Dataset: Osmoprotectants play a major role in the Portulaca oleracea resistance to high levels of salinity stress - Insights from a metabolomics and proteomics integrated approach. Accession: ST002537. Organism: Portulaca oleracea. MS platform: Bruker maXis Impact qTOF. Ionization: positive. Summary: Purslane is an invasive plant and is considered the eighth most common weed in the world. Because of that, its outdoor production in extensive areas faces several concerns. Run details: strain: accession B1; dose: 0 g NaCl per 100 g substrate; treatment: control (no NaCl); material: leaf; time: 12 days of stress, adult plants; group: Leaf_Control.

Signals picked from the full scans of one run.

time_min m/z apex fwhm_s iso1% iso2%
12.15 875.592 1.7e3 17 - -
12.15 299.261 9.0e2 13 - -
12.15 306.896 8.9e2 13 - -
12.15 758.557 8.4e2 3 - -
12.18 777.902 9.1e2 27 - -
12.19 360.326 1.1e3 14 - -
12.19 495.838 8.0e2 2 - -
12.20 438.384 8.2e2 2 - -
12.21 771.609 1.0e3 18 - -
12.22 749.627 1.4e3 18 68 -
12.22 766.655 9.7e2 14 - -
12.22 855.629 8.8e2 3 - -
12.24 433.335 8.1e2 11 - -
12.24 797.252 7.9e2 7 - -
12.25 782.650 1.7e3 14 - -
12.25 315.159 9.0e2 4 - -
12.26 723.022 8.9e2 5 - -
12.26 868.128 7.9e2 6 - -
12.27 855.628 9.3e2 6 - -
12.28 664.467 1.1e3 3 - -
12.28 739.877 9.6e2 6 - -
12.29 836.279 9.9e2 5 - -
12.29 926.169 8.6e2 22 - -
12.29 955.190 8.1e2 5 - -
12.30 897.149 1.0e3 8 - -
12.30 388.257 8.6e2 7 - -
12.30 758.226 7.9e2 15 - -
12.30 875.310 7.8e2 9 - -
12.30 344.231 1.1e3 34 - -
12.30 783.652 9.9e2 15 - -
12.30 728.591 8.5e2 8 - -
12.32 626.593 9.7e2 3 - -
12.33 838.605 1.0e3 10 - -
12.34 693.499 1.1e3 11 - -
12.34 874.976 9.4e2 21 - -
12.35 681.497 1.1e3 7 - -
12.35 751.541 8.9e2 3 - -
12.35 855.961 8.8e2 5 - -
12.35 509.852 8.0e2 17 - -
12.35 722.520 7.8e2 9 - -
12.36 839.106 9.3e2 14 - -
12.36 714.576 8.6e2 6 - -
12.36 486.310 8.1e2 6 - -
12.37 549.411 1.0e3 19 - -
12.37 507.518 8.1e2 14 - -
12.39 424.900 1.1e3 44 - -
12.39 739.208 9.0e2 6 - -
12.40 345.135 1.4e3 19 - -
12.40 867.628 1.2e3 21 70 -
12.40 781.065 9.5e2 23 - -
12.42 339.347 1.1e3 11 - -
12.42 810.085 9.1e2 4 - -
12.43 523.868 1.1e3 97 - -
12.43 406.333 9.2e2 3 - -
12.45 984.211 1.1e3 3 - -
12.45 1013.780 9.8e2 6 - -
12.45 654.338 8.2e2 4 - -
12.46 897.150 8.7e2 24 - -
12.47 954.690 1.0e3 18 - -
12.47 306.897 9.8e2 17 - -
12.50 300.897 1.3e3 30 - -
12.50 623.457 1.1e3 4 - -
12.52 797.586 1.1e3 33 - -
12.52 739.208 8.7e2 6 - -
12.52 681.166 8.7e2 4 96 -
12.52 468.393 7.8e2 8 - -
12.53 758.891 1.8e3 7 - -
12.54 850.623 1.4e3 11 - -
12.54 1042.256 1.1e3 13 - -
12.54 866.699 8.3e2 5 - -
12.55 893.739 1.1e3 12 - -
12.55 430.916 9.5e2 21 - -
12.56 865.697 1.2e3 13 - -
12.56 886.619 1.0e3 4 - -
12.56 495.836 1.0e3 17 - -
12.56 836.280 9.3e2 15 - -
12.56 780.563 9.2e2 34 - -
12.57 654.334 8.2e2 5 - -
12.57 1100.296 7.8e2 4 - -
12.58 324.155 1.0e3 16 - -
12.58 955.191 9.0e2 10 - -
12.58 461.366 9.0e2 18 - -
12.58 751.544 8.4e2 4 - -
12.60 881.671 1.0e3 15 - -
12.60 860.741 8.8e2 13 - -
12.60 353.269 8.3e2 17 - -
12.60 327.080 8.1e2 4 - -
12.60 777.901 7.8e2 4 - -
12.62 339.349 1.0e3 26 - -
12.62 664.470 1.0e3 15 - -
12.62 720.195 8.4e2 15 81 -
12.62 778.574 7.8e2 8 - -
12.63 997.809 1.2e3 68 - -
12.63 866.699 9.4e2 5 - -
12.63 378.904 8.5e2 14 - -
12.63 894.656 8.2e2 6 - -
12.65 315.159 9.9e2 9 - -
12.67 894.324 9.2e2 9 - -
12.68 344.231 9.9e2 13 - -
12.68 505.858 8.6e2 11 - -
12.69 583.469 9.2e2 19 - -
12.70 809.585 1.0e3 33 - -
12.70 310.204 9.5e2 10 - -
12.71 838.606 1.2e3 60 - -
12.71 1013.780 8.9e2 20 - -
12.71 327.081 8.8e2 9 - -
12.72 713.568 1.3e3 8 - -
12.72 482.409 1.2e3 78 - -
12.72 438.382 9.1e2 14 - -
12.72 925.670 8.4e2 13 - -
12.73 397.274 9.7e2 3 - -
12.73 984.215 8.5e2 10 - -
12.74 758.556 8.8e2 8 - -
12.74 926.170 8.3e2 6 - -
12.74 433.336 8.2e2 7 - -
12.74 1014.785 7.8e2 13 - -
12.77 693.500 9.2e2 7 - -
12.77 361.031 8.4e2 6 - -
12.78 300.898 1.1e3 14 - -
12.79 700.514 9.0e2 3 102 -
12.79 778.238 8.4e2 6 - -
12.79 855.963 1.2e3 8 - -
12.79 994.858 9.9e2 7 - -
12.79 751.542 7.9e2 14 - -
12.81 719.861 1.0e3 9 - -
12.81 360.326 8.7e2 7 - -
12.82 681.498 9.0e2 12 - -
12.83 836.281 1.2e3 8 - -
12.83 470.336 1.0e3 12 - -
12.83 308.196 8.3e2 6 - -
12.84 306.896 1.1e3 26 - -
12.84 894.322 7.9e2 3 - -
12.85 325.204 1.0e3 6 - -
12.85 954.693 8.0e2 8 - -
12.86 896.649 1.0e3 22 - -
12.87 623.036 1.1e3 29 - -
12.87 984.214 9.3e2 21 - -
12.88 700.845 9.5e2 5 - -
12.89 378.903 9.6e2 13 - -
12.89 897.151 9.0e2 6 - -
12.89 874.974 1.1e3 5 - -
12.89 433.335 1.1e3 16 - -
12.89 430.917 1.1e3 21 - -
12.89 642.472 8.6e2 4 - -
12.89 955.195 8.6e2 10 - -
12.90 739.877 1.1e3 12 - -
12.90 367.116 8.3e2 24 - -
12.91 549.411 1.3e3 77 - -
12.91 471.799 1.2e3 15 - -
12.92 505.858 8.3e2 19 - -
12.93 722.522 9.0e2 24 - -
12.93 299.165 9.0e2 10 - -
12.94 642.807 1.3e3 9 - -
12.94 778.238 1.0e3 9 - -
12.94 344.231 1.0e3 13 - -
12.94 867.627 9.0e2 16 - -
12.96 353.270 9.6e2 7 - -
12.96 616.572 8.2e2 11 - -
12.99 308.196 9.2e2 18 - -
12.99 720.532 8.6e2 5 - -
12.99 479.243 8.0e2 5 - -
12.99 310.204 7.9e2 8 - -
12.99 299.261 1.0e3 43 - -
12.99 550.633 8.9e2 10 - -
12.99 486.310 8.5e2 8 - -
12.99 739.208 7.9e2 12 - -
13.00 482.409 1.1e3 17 - -
13.00 325.203 8.3e2 9 - -
13.00 758.557 7.8e2 15 - -
13.01 700.516 9.0e2 3 - -
13.02 383.370 1.7e3 51 - -
13.02 388.257 9.7e2 48 - -
13.02 765.624 9.1e2 13 - -
13.03 955.192 8.4e2 6 - -
13.04 509.853 1.0e3 24 - -
13.04 813.564 9.5e2 6 69 -
13.04 700.848 9.4e2 4 - -
13.04 812.557 9.1e2 6 - -
13.04 719.859 9.1e2 5 - -
13.04 792.607 1.7e3 12 - -
13.04 752.646 1.4e3 13 - -
13.04 797.586 9.8e2 19 - -
13.04 693.500 8.3e2 9 - -
13.05 752.042 1.2e3 11 - -
13.05 297.245 1.1e3 74 - -
13.07 986.774 1.0e3 21 - -
13.07 662.155 8.1e2 7 - -
13.09 664.469 1.3e3 19 - -
13.09 810.086 1.2e3 28 - -
13.09 954.694 1.1e3 8 - -
13.09 1041.755 9.0e2 7 - -
13.10 700.515 1.1e3 8 - -
13.10 925.669 8.1e2 12 - -
13.12 471.799 1.1e3 7 - -
13.12 868.127 8.5e2 13 - -
13.12 781.066 8.2e2 10 - -
13.13 981.818 1.6e3 34 - -
13.13 686.596 1.1e3 6 - -
13.13 817.267 1.1e3 7 - -
13.13 874.975 9.9e2 29 - -
